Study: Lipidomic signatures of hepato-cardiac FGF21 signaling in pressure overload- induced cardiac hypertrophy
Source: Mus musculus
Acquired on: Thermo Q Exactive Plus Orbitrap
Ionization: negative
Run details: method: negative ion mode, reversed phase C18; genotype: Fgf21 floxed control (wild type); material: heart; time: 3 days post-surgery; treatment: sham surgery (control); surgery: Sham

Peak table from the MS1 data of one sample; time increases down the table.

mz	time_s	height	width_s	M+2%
988.477	409	1.0e5	5	-
789.696	409	9.1e4	10	-
545.026	409	7.9e4	22	-
321.018	409	7.7e4	22	-
517.031	409	7.5e4	16	-
778.552	409	1.5e5	15	-
473.283	409	1.2e5	16	-
641.045	409	8.9e4	21	-
623.054	409	7.9e4	10	-
443.016	409	7.7e4	10	-
331.022	409	7.2e4	14	-
387.010	409	6.5e4	12	-
266.990	409	6.2e4	23	-
593.026	410	6.5e4	6	-
547.022	410	9.7e4	25	-
445.032	410	9.1e4	12	-
389.007	410	8.1e4	20	-
601.031	410	8.0e4	15	-
860.546	410	7.3e4	6	-
245.004	410	6.8e4	3	-
297.153	410	6.4e4	3	-
780.518	411	1.2e5	13	-
317.007	411	1.0e5	22	-
527.035	411	1.0e5	17	-
559.041	411	9.4e4	15	-
609.038	411	7.9e4	14	-
375.009	411	7.6e4	21	-
587.036	411	7.3e4	14	-
335.014	411	7.2e4	7	-
605.063	411	6.9e4	7	-
285.000	412	1.0e5	21	-
709.032	412	8.1e4	8	-
717.040	412	7.6e4	6	-
307.002	412	7.0e4	11	-
910.439	412	2.1e5	17	-
235.003	412	9.8e4	13	-
605.026	412	9.3e4	8	-
477.038	412	7.0e4	17	-
171.019	412	6.5e4	2	-
691.042	412	6.5e4	16	-
311.169	413	1.3e5	17	-
349.013	413	1.3e5	16	-
790.702	413	1.3e5	12	-
187.941	413	1.2e5	13	-
399.010	413	9.6e4	40	-
561.037	413	9.2e4	21	-
499.004	413	6.3e4	7	-
262.995	414	1.0e5	35	-
367.004	414	1.0e5	22	-
267.010	414	1.0e5	14	-
300.992	414	8.8e4	27	-
202.996	414	7.7e4	26	-
475.022	414	6.7e4	3	-
767.543	415	2.4e5	5	-
571.041	415	1.0e5	10	-
231.931	415	2.0e5	20	-
761.817	416	1.2e5	11	-
529.031	416	1.1e5	49	-
555.029	416	8.2e4	14	-
645.020	416	7.8e4	6	-
903.595	416	2.4e5	9	-
463.023	416	1.6e5	9	-
449.007	416	8.6e4	16	-
830.496	417	1.8e5	13	-
763.199	417	1.3e5	8	-
332.999	417	1.1e5	16	-
796.529	417	9.7e4	12	-
619.042	417	8.1e4	12	-
212.997	418	1.4e5	8	-
245.004	418	1.1e5	19	-
299.016	418	9.2e4	28	-
975.490	419	2.0e5	12	-
543.046	419	9.9e4	55	-
371.015	419	7.8e4	11	-
381.020	419	1.4e5	18	-
806.535	419	1.4e5	9	-
561.037	419	9.8e4	7	-
445.032	420	1.5e5	11	-
383.015	420	1.3e5	8	-
551.034	420	1.1e5	4	-
701.062	420	9.6e4	6	-
385.012	420	8.8e4	52	-
215.013	420	8.6e4	10	-
774.585	420	8.2e4	6	-
219.004	420	7.6e4	10	-
431.016	420	1.3e5	16	-
601.031	420	1.1e5	7	-
419.033	420	9.8e4	10	-
235.000	420	9.4e4	50	-
697.050	420	8.9e4	8	-
615.046	420	7.6e4	10	-
475.022	420	6.7e4	9	-
365.025	420	6.4e4	6	-
249.019	421	1.1e5	26	-
940.538	421	1.1e5	5	-
591.047	421	1.0e5	15	-
363.029	421	9.8e4	16	-
511.040	421	9.6e4	29	-
417.038	421	7.8e4	7	-
169.086	421	7.6e4	9	-
659.036	421	7.4e4	8	-
541.051	421	6.8e4	8	-
793.558	422	1.1e5	8	-
455.014	422	9.6e4	7	-
431.032	422	9.0e4	8	-
337.030	422	8.9e4	9	-
240.990	422	8.2e4	50	-
319.002	422	7.6e4	10	-
425.025	422	7.5e4	10	-
248.999	422	7.4e4	9	-
308.999	422	7.4e4	6	-
321.018	422	6.8e4	10	-
183.006	422	6.6e4	9	-
349.013	423	1.4e5	23	-
820.423	423	1.4e5	5	-
160.891	423	8.3e4	4	-
479.034	423	8.2e4	8	-
293.176	423	7.9e4	4	-
357.000	423	7.9e4	14	-
389.006	423	7.3e4	8	-
473.026	423	7.1e4	5	-
171.019	423	6.8e4	10	-
202.939	423	6.8e4	15	-
185.002	423	6.5e4	9	-
758.514	424	2.7e5	11	-
485.025	424	9.2e4	18	-
401.006	424	8.0e4	4	-
353.005	424	7.9e4	9	-
197.002	424	7.7e4	11	-
411.009	424	7.7e4	6	-
430.996	424	7.6e4	11	-
180.991	424	7.3e4	5	-
164.996	424	6.7e4	5	-
212.910	424	6.4e4	6	-
792.555	424	1.5e5	11	-
621.037	424	9.3e4	6	-
205.008	424	8.8e4	53	-
571.041	424	8.4e4	9	-
599.036	424	7.3e4	6	-
629.062	424	6.3e4	5	-
966.554	425	1.1e5	7	-
577.032	425	1.0e5	9	-
509.044	425	9.1e4	7	-
333.018	425	8.7e4	11	-
1002.508	425	7.5e4	4	-
224.998	425	7.1e4	5	-
587.035	425	6.9e4	8	-
303.007	425	6.8e4	4	-
655.023	425	6.7e4	5	-
631.041	425	6.4e4	6	-
235.003	426	1.2e5	14	-
453.019	426	8.2e4	11	-
635.054	426	8.2e4	4	-
513.036	426	8.1e4	5	-
633.038	426	6.8e4	8	-
258.901	427	1.3e5	7	-
477.038	427	9.2e4	15	-
645.019	427	8.3e4	7	-
156.893	427	7.7e4	7	-
760.519	427	7.6e4	6	-
769.070	427	6.5e4	7	-
786.566	427	1.5e5	12	-
495.029	427	1.0e5	20	-
857.514	427	7.5e4	11	-
315.007	427	7.1e4	5	-
647.053	427	7.1e4	7	-
645.037	427	6.4e4	6	-
185.081	427	6.2e4	7	-
886.455	428	2.2e5	11	-
609.038	428	9.5e4	15	-
268.986	428	7.5e4	13	-
789.254	428	6.7e4	9	-
936.455	429	1.8e5	15	-
744.565	429	1.2e5	8	-
509.024	429	9.4e4	10	-
298.996	429	9.2e4	9	-
617.026	429	8.7e4	15	-
249.015	429	7.8e4	12	-
918.461	429	7.4e4	7	-
417.001	429	6.9e4	6	-
597.056	429	6.7e4	12	-
359.016	429	6.4e4	13	-
187.941	429	6.3e4	5	-
774.534	429	2.0e5	2	-
751.531	429	1.6e5	3	-
230.988	429	1.1e5	14	-
787.800	429	8.2e4	6	-
569.024	429	8.1e4	19	-
623.034	429	7.7e4	19	-
311.169	430	2.1e5	3	-
856.511	430	1.5e5	12	-
845.449	430	1.1e5	6	-
555.029	430	8.5e4	12	-
613.032	430	8.2e4	8	-
384.995	430	7.3e4	4	-
639.029	430	7.0e4	9	-
377.008	430	6.9e4	8	-
593.044	431	1.2e5	6	-
317.007	431	1.1e5	6	-
361.013	431	1.1e5	10	-
